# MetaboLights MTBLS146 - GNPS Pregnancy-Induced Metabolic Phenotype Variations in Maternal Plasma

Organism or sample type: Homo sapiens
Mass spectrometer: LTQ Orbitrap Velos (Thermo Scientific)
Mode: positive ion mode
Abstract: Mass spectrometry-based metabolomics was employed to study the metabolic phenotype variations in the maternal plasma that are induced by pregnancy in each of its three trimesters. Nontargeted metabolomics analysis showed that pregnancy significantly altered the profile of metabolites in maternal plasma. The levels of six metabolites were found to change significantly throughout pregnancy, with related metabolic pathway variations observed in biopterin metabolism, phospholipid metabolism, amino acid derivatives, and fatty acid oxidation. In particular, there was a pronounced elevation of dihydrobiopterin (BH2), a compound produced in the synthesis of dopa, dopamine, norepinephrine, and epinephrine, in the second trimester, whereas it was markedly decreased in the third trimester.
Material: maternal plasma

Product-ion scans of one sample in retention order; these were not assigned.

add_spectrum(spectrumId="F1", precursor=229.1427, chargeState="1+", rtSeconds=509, mz_values=[211.122,147.099,129.104,193.136,111.107,199.072,185.092,145.038,141.176,197.054,101.136,171.127,159.118], intensity_values=[100,45,39,13,9,9,6,4,4,3,3,3,2])

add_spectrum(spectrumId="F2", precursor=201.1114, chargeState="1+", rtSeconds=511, mz_values=[183.123,129.092,111.082,155.064,171.037,169.027,147.076,173.091,157.111], intensity_values=[100,94,29,25,8,8,8,4,3])

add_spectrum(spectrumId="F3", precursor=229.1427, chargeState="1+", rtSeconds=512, mz_values=[211.157,147.126,129.103,193.127,199.114,111.122,185.107,197.051,141.156,145.131,171.146,183.202,159.127], intensity_values=[100,45,39,13,11,7,6,5,4,4,3,2,2])

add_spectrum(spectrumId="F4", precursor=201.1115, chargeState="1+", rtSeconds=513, mz_values=[183.116,129.063,111.107,155.048,171.000,147.085,169.110,173.080,101.116,157.069,165.103,153.141], intensity_values=[100,90,27,24,9,6,4,4,4,3,2,2])

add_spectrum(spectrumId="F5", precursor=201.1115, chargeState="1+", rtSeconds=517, mz_values=[183.088,129.060,111.078,155.056,170.997,147.040,169.015,101.129,173.107,165.179,157.072,153.157], intensity_values=[100,95,27,22,8,6,6,4,3,2,2,2])

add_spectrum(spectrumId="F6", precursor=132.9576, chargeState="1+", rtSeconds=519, mz_values=[89.018,101.033,87.059,105.100,88.076,89.986,115.131,91.120], intensity_values=[100,71,21,17,10,6,4,3])

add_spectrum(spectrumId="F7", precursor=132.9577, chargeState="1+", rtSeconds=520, mz_values=[88.975,101.009,87.092,105.097,88.005,90.047,115.049,97.131], intensity_values=[100,64,21,17,9,7,6,4])

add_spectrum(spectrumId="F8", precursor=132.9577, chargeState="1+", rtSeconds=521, mz_values=[88.977,101.015,87.074,86.085,105.030,88.032,90.066,115.070,119.110,91.082], intensity_values=[100,66,21,19,16,11,6,6,2,2])

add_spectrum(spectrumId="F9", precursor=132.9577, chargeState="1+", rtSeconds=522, mz_values=[88.958,101.019,87.065,86.094,105.067,88.059,115.061,90.022,97.024,119.001,116.117], intensity_values=[100,68,22,22,16,11,6,4,3,2,2])

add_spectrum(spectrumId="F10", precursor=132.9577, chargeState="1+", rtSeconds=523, mz_values=[88.965,101.041,105.109,88.072,115.025,90.018,119.000], intensity_values=[100,73,18,9,6,5,4])

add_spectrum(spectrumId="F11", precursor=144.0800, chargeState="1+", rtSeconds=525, mz_values=[112.099,98.117,127.050,117.088,116.051,101.044,111.101,102.106,99.056,59.977,72.070,114.146], intensity_values=[100,46,27,26,18,13,13,7,7,4,4,3])

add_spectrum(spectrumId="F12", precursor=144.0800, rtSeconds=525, mz_values=[117.046,126.987,126.121,116.107,100.986,99.110,102.076,128.092,100.021,115.011,85.082,113.031,109.087,71.095,72.071,108.137,118.070,121.079,97.036,57.003], intensity_values=[100,65,55,49,36,30,26,13,13,10,9,9,8,7,7,4,3,3,3,3])

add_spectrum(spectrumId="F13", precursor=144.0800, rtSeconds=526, mz_values=[117.144,127.042,126.149,112.099,99.092,100.972,88.118,100.014,102.099,111.078,97.081,113.900], intensity_values=[100,95,46,40,27,14,14,12,11,9,4,2])

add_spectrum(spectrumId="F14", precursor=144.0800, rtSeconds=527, mz_values=[127.001,117.159,126.115,118.157,116.107,109.023], intensity_values=[100,99,27,9,7,3])

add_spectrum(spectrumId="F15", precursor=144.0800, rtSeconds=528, mz_values=[117.095,127.125,112.111,117.928,128.146,87.947,102.127,129.115,101.090], intensity_values=[100,95,75,19,9,6,6,5,4])

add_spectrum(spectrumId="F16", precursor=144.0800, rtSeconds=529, mz_values=[127.156,117.109,98.138,116.145,113.105,86.082], intensity_values=[100,77,28,11,3,2])

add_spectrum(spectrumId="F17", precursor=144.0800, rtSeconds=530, mz_values=[127.152,99.124,112.128,84.105,111.144,118.159,101.083,129.073,84.988], intensity_values=[100,44,33,17,11,5,4,4,3])

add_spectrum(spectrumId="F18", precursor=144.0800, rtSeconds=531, mz_values=[127.129,117.059,112.092,126.126,85.068,118.141,110.933,96.056], intensity_values=[100,80,54,21,11,8,5,3])

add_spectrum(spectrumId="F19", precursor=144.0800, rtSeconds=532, mz_values=[127.051,117.097,112.088,99.077,113.060,109.072,141.037,101.058,114.895,87.069], intensity_values=[100,63,31,21,3,3,3,3,2,2])

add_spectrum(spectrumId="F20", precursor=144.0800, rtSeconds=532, mz_values=[127.078,99.115,115.147,74.085,86.112,103.034], intensity_values=[100,25,12,3,3,3])

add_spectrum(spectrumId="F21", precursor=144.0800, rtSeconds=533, mz_values=[127.099,112.149,117.144,99.121,126.087,100.057,111.106,101.100,114.054,129.120,57.045,82.073,128.148], intensity_values=[100,50,45,27,21,13,8,7,7,5,3,3,3])

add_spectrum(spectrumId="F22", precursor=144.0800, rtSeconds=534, mz_values=[127.011,112.132,126.146,117.122,101.041,116.150,127.927,88.105,112.975,118.001,85.046,104.975,81.081], intensity_values=[100,81,44,28,23,21,9,8,6,5,4,3,3])

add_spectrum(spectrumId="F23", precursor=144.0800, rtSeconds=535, mz_values=[127.056,112.113,84.110,98.136,99.011,102.040,73.969,85.085,130.145,88.078,113.082], intensity_values=[100,64,30,27,25,17,7,5,4,3,3])

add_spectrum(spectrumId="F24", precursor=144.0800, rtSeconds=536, mz_values=[127.093,112.126,117.004,116.113,84.117,101.075,88.123,85.023,115.057,111.092,102.074,112.879,128.945], intensity_values=[100,50,31,16,11,11,7,7,6,5,3,3,2])

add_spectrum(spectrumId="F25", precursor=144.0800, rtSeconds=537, mz_values=[127.009,112.100,99.094,98.083,117.160,126.085,100.960,85.033,129.129,113.046,97.027,100.055], intensity_values=[100,38,27,22,21,19,13,7,5,4,3,3])

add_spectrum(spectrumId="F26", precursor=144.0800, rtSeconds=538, mz_values=[127.068,112.120,99.113,126.090,117.110,101.068,85.120,102.085,111.109,130.127,100.030], intensity_values=[100,45,28,24,18,8,6,3,3,2,2])

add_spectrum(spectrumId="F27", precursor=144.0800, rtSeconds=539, mz_values=[127.042,112.071,84.099,98.050,126.091,101.048,117.096,116.156,111.146,85.000,56.972,100.136,108.998], intensity_values=[100,79,31,19,17,13,12,7,4,3,3,3,2])

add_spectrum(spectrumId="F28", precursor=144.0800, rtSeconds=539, mz_values=[127.060,112.141,116.144,117.105,102.039,101.052,115.016,128.040,85.045,113.101,100.091], intensity_values=[100,43,12,9,8,6,4,4,3,3,3])

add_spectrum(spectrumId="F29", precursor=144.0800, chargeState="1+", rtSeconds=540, mz_values=[127.060,112.091,99.100,98.108,84.103,126.120,116.149,117.090,101.054,102.063,88.051,100.106,85.049,115.118,113.108], intensity_values=[100,45,29,19,18,18,11,9,7,7,5,4,4,4,3])

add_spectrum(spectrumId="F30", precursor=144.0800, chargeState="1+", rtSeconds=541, mz_values=[127.082,112.150,98.102,126.147,101.032,116.101,102.137,85.110,115.064,103.141,100.098,109.148], intensity_values=[100,42,29,19,11,10,5,5,3,2,2,2])

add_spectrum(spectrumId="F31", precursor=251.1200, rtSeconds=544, mz_values=[223.009,219.052,233.139,204.990,207.083,191.059,209.105,237.117,206.193,215.118,221.114], intensity_values=[100,24,12,9,8,6,3,3,2,2,2])

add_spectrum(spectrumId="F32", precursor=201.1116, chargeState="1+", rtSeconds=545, mz_values=[183.109,129.102,111.091,169.034,155.037,147.104,173.076,171.046,157.079,186.109,165.162], intensity_values=[100,97,28,7,7,6,5,4,3,3,2])

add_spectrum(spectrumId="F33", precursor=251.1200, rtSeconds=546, mz_values=[222.992,218.982,233.120,205.016,208.995,207.079,191.006,237.047], intensity_values=[100,20,12,8,5,3,3,3])

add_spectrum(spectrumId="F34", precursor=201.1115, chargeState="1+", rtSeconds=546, mz_values=[183.097,129.080,111.093,168.991,147.095,155.061,173.063,170.878,165.035,186.120,157.039,153.120], intensity_values=[100,85,28,8,6,6,5,4,4,4,3,3])

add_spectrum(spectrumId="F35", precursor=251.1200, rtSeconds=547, mz_values=[222.988,219.030,204.965,233.138,190.998,207.033,209.112,206.093,236.984], intensity_values=[100,20,10,8,5,4,3,3,2])

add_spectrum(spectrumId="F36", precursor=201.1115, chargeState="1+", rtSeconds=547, mz_values=[183.129,129.081,111.087,155.043,169.074,147.192,173.107,171.066,157.000,186.137,165.174,153.160], intensity_values=[100,90,24,8,8,5,4,3,3,3,2,2])

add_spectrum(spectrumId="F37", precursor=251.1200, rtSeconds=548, mz_values=[223.013,219.003,204.999,233.117,207.037,190.962,209.073,237.117,206.034], intensity_values=[100,20,11,10,6,6,4,2,2])

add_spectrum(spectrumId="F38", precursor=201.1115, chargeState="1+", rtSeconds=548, mz_values=[183.094,129.066,111.080,169.053,147.100,155.064,173.151,171.057,157.058,101.093,165.138,186.215], intensity_values=[100,91,27,8,7,6,4,4,3,3,2,2])

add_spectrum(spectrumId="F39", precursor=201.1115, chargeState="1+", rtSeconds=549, mz_values=[183.073,129.079,111.092,169.031,155.051,147.049,173.093,101.141,171.003,186.196,157.112,153.198,165.134], intensity_values=[100,86,28,7,6,6,4,4,3,2,2,2,2])

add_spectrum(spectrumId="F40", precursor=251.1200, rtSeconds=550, mz_values=[222.979,219.034,233.094,204.960,207.086,209.086,191.034,236.969,206.094,193.237,221.115], intensity_values=[100,23,11,8,5,4,4,3,3,2,2])
